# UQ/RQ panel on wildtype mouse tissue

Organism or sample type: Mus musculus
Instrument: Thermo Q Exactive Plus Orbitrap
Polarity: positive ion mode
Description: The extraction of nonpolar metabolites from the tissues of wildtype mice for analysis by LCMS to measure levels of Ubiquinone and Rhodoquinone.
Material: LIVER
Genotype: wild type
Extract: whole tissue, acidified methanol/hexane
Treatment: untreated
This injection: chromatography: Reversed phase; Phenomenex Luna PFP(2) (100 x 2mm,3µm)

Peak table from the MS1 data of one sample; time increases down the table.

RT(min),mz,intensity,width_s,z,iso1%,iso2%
8.93,621.438,2.4e4,5,-,-,-
8.93,929.670,2.1e4,5,-,-,-
8.93,683.431,2.1e4,21,-,-,-
8.93,629.475,1.7e4,1,-,-,-
8.93,947.707,1.6e4,2,-,-,-
8.94,773.577,1.8e4,2,-,-,-
8.94,942.719,1.7e4,17,-,-,-
8.94,926.691,1.7e4,1,-,-,-
8.94,857.683,1.6e4,2,-,-,-
8.95,801.594,2.0e4,7,-,-,-
8.95,927.705,2.7e4,7,-,-,-
8.95,932.683,2.4e4,27,-,-,-
8.95,951.698,2.1e4,12,-,-,-
8.95,879.650,2.6e4,1,-,-,-
8.95,837.603,2.4e4,10,-,-,-
8.95,899.728,2.2e4,2,-,-,-
8.95,916.689,2.1e4,4,-,-,-
8.95,765.526,1.9e4,6,-,-,-
8.95,839.660,1.9e4,1,-,-,-
8.95,799.565,1.9e4,5,-,-,-
8.95,890.665,1.8e4,4,-,-,-
8.95,953.722,1.7e4,7,-,-,-
8.95,769.557,1.7e4,2,-,-,-
8.96,645.450,1.7e4,2,-,-,-
8.96,610.601,3.1e4,5,-,-,-
8.96,621.432,2.4e4,2,-,-,-
8.97,665.465,2.4e4,2,-,-,-
8.97,673.480,1.8e4,2,-,-,-
8.98,928.706,1.7e4,3,-,-,-
8.98,635.454,1.6e4,1,-,-,-
8.99,926.710,1.8e4,4,-,-,-
8.99,906.663,2.5e4,4,-,-,-
8.99,929.678,2.3e4,1,-,-,-
8.99,648.476,1.6e4,3,-,-,-
9.00,766.529,2.5e4,18,-,-,-
9.00,773.575,1.9e4,4,-,-,-
9.00,673.494,1.9e4,2,-,-,-
9.00,932.678,1.8e4,1,-,-,-
9.00,610.599,3.5e4,5,-,-,-
9.00,914.721,3.5e4,18,-,-,-
9.00,879.623,2.8e4,3,-,-,-
9.00,677.481,1.8e4,12,-,-,-
9.00,903.649,1.6e4,3,-,-,-
9.01,635.462,2.1e4,2,-,-,-
9.02,723.507,1.6e4,7,-,-,-
9.03,638.613,1.9e4,1,-,-,-
9.03,772.597,1.6e4,5,-,-,-
9.03,744.567,1.6e4,7,-,-,-
9.03,801.602,2.3e4,5,-,-,-
9.03,843.709,1.7e4,1,-,-,-
9.03,611.603,1.7e4,10,-,-,-
9.03,927.696,2.9e4,2,-,-,-
9.03,841.693,2.6e4,5,1,49,-
9.03,899.723,2.6e4,2,-,-,-
9.03,949.682,2.1e4,1,1,66,-
9.04,879.624,2.4e4,2,1,68,-
9.04,944.722,2.0e4,32,-,-,-
9.04,942.725,1.9e4,3,-,-,-
9.05,635.457,1.9e4,5,-,-,-
9.05,737.546,2.0e4,5,-,-,-
9.05,629.477,1.9e4,4,-,-,-
9.05,827.606,1.7e4,3,-,-,-
9.05,926.699,2.0e4,2,-,-,-
9.05,726.458,2.1e4,27,-,-,-
9.05,799.563,1.7e4,3,-,-,-
9.06,796.519,1.9e4,1,-,-,-
9.06,879.625,2.7e4,3,-,-,-
9.06,841.699,1.9e4,1,-,-,-
9.06,938.736,3.6e4,1,-,-,-
9.06,813.613,2.6e4,15,-,-,-
9.06,899.740,2.4e4,3,-,-,-
9.06,929.669,2.3e4,7,-,-,-
9.06,916.686,2.2e4,1,-,-,-
9.06,857.676,2.1e4,6,1,57,-
9.06,801.591,2.0e4,1,-,-,-
9.06,949.689,2.0e4,2,-,-,-
9.06,757.582,1.7e4,2,-,-,-
9.06,604.618,1.6e4,1,-,-,-
9.07,645.455,1.9e4,8,-,-,-
9.08,906.656,2.6e4,3,-,-,-
9.08,671.467,1.8e4,3,-,-,-
9.08,857.663,1.7e4,2,-,-,-
9.08,766.525,2.0e4,2,-,-,-
9.08,688.528,1.8e4,12,-,-,-
9.08,880.636,1.6e4,2,-,-,-
9.09,839.650,1.8e4,1,-,-,-
9.10,639.410,2.0e4,75,1,35,-
9.10,672.535,1.9e4,14,-,-,-
9.10,614.486,1.7e4,12,-,-,-
9.11,716.550,1.6e4,35,1,52,-
9.11,752.513,2.0e4,10,-,-,-
9.11,677.481,1.8e4,5,-,-,-
9.11,635.452,1.6e4,1,-,-,-
9.11,839.673,1.9e4,1,-,-,-
9.11,928.709,1.8e4,4,-,-,-
9.12,887.701,2.7e4,1,-,-,-
9.12,629.484,2.0e4,2,-,-,-
9.12,619.442,1.7e4,2,-,-,-
9.13,837.606,1.9e4,7,-,-,-
9.13,732.556,1.9e4,18,-,-,-
9.13,621.437,2.5e4,13,-,-,-
9.13,774.581,2.0e4,13,-,-,-
9.13,671.463,1.8e4,1,-,-,-
9.13,693.478,1.6e4,6,-,-,-
9.13,610.599,3.2e4,6,-,-,-
9.13,951.697,2.1e4,9,-,-,-
9.13,879.650,2.4e4,2,-,-,-
9.13,635.461,1.8e4,7,-,-,-
9.13,903.667,1.8e4,2,-,-,-
9.13,872.742,1.6e4,15,-,-,-
9.14,929.671,2.3e4,2,-,-,-
9.14,863.655,2.3e4,12,-,-,-
9.14,856.570,2.2e4,34,-,-,-
9.14,916.683,2.0e4,1,-,-,-
9.14,801.595,2.0e4,4,-,-,-
9.14,737.546,1.9e4,14,-,-,-
9.14,945.724,2.0e4,14,-,-,-
9.14,796.525,1.6e4,2,-,-,-
9.14,655.490,2.0e4,36,-,-,-
9.14,673.486,1.9e4,11,-,-,-
9.15,890.667,2.3e4,11,-,-,-
9.15,949.692,2.2e4,4,-,-,-
9.15,926.695,2.1e4,1,-,-,-
9.15,916.698,2.1e4,1,-,-,-
9.15,942.714,1.8e4,3,-,-,-
9.15,953.715,1.8e4,1,-,-,-
9.15,765.523,1.7e4,2,-,-,-
9.15,857.684,1.7e4,2,-,-,-
9.15,611.602,1.7e4,5,-,-,-
9.15,619.438,2.0e4,20,-,-,-
9.15,769.566,1.8e4,9,-,-,-
9.15,775.577,1.8e4,23,-,-,-
9.16,804.551,3.2e4,18,-,-,-
9.16,765.534,2.0e4,2,-,-,-
9.16,645.457,1.8e4,3,-,-,-
9.16,797.555,1.7e4,2,1,81,-
9.16,629.484,2.0e4,1,-,-,-
9.16,899.729,2.0e4,2,-,-,-
9.17,929.662,2.3e4,1,-,-,-
9.17,926.711,2.3e4,4,-,-,-
9.17,773.573,2.2e4,18,-,-,-
9.17,671.470,2.0e4,7,-,-,-
9.17,927.704,2.7e4,9,-,-,-
9.17,813.614,2.5e4,10,-,-,-
9.17,949.687,2.3e4,1,-,-,-
9.17,855.644,2.2e4,10,-,-,-
9.17,799.575,2.1e4,7,-,-,-
9.17,857.668,1.9e4,1,-,-,-
9.17,880.650,1.9e4,3,-,-,-
9.17,648.473,1.6e4,3,-,-,-
9.17,638.603,1.9e4,12,-,-,-
9.18,744.571,1.7e4,7,-,-,-
9.18,914.713,2.7e4,2,-,-,-
9.18,926.698,2.1e4,2,-,-,-
9.19,839.651,1.9e4,1,-,-,-
9.19,903.639,1.7e4,2,-,-,-
9.19,837.619,1.8e4,2,-,-,-
9.19,768.550,2.2e4,40,-,-,-
9.19,762.582,2.0e4,33,-,-,-
9.19,940.741,2.7e4,21,-,-,-
9.19,645.445,2.1e4,1,-,-,-
9.20,916.697,2.3e4,2,-,-,-
9.20,857.660,2.0e4,2,-,-,-
9.21,809.583,3.7e4,15,-,-,-
9.21,925.700,3.2e4,2,-,-,-
9.21,906.664,3.0e4,25,-,-,-
9.21,927.706,2.9e4,2,-,-,-
9.21,621.433,2.3e4,2,-,-,-
9.21,949.688,2.3e4,1,1,68,-
9.21,632.643,2.0e4,34,-,-,-
9.21,645.453,2.0e4,2,-,-,-
9.21,744.566,2.0e4,5,-,-,-
9.21,953.717,1.8e4,5,-,-,-
9.21,839.670,1.8e4,3,-,-,-
9.21,944.723,1.7e4,3,-,-,-
9.21,866.690,3.8e4,62,-,-,-
9.21,882.662,3.7e4,47,-,-,-
9.21,914.722,3.6e4,6,-,-,-
9.21,945.727,2.1e4,5,-,-,-
9.21,677.481,2.0e4,10,-,-,-
9.21,649.451,2.1e4,16,-,-,-
9.21,799.563,1.8e4,2,-,-,-
9.21,872.745,1.6e4,3,-,-,-
9.21,879.626,3.0e4,3,-,-,-
9.21,669.421,2.3e4,12,1,41,-
9.21,916.691,2.1e4,6,-,-,-
9.21,942.709,1.7e4,2,-,-,-
9.21,903.666,1.7e4,5,-,-,-
9.21,688.531,1.6e4,1,-,-,-
9.22,796.529,1.9e4,2,-,-,-
9.23,600.471,2.0e4,180,-,-,-
9.23,752.512,2.1e4,11,-,-,-
9.23,672.534,1.8e4,7,-,-,-
9.23,688.525,1.8e4,5,-,-,-
9.24,926.703,1.8e4,2,-,-,-
9.24,781.554,2.9e4,45,-,-,-
9.24,757.574,1.9e4,12,-,-,-
9.24,857.662,1.7e4,2,-,-,-
9.25,879.626,2.3e4,2,-,-,-
9.25,927.707,2.3e4,2,-,-,-
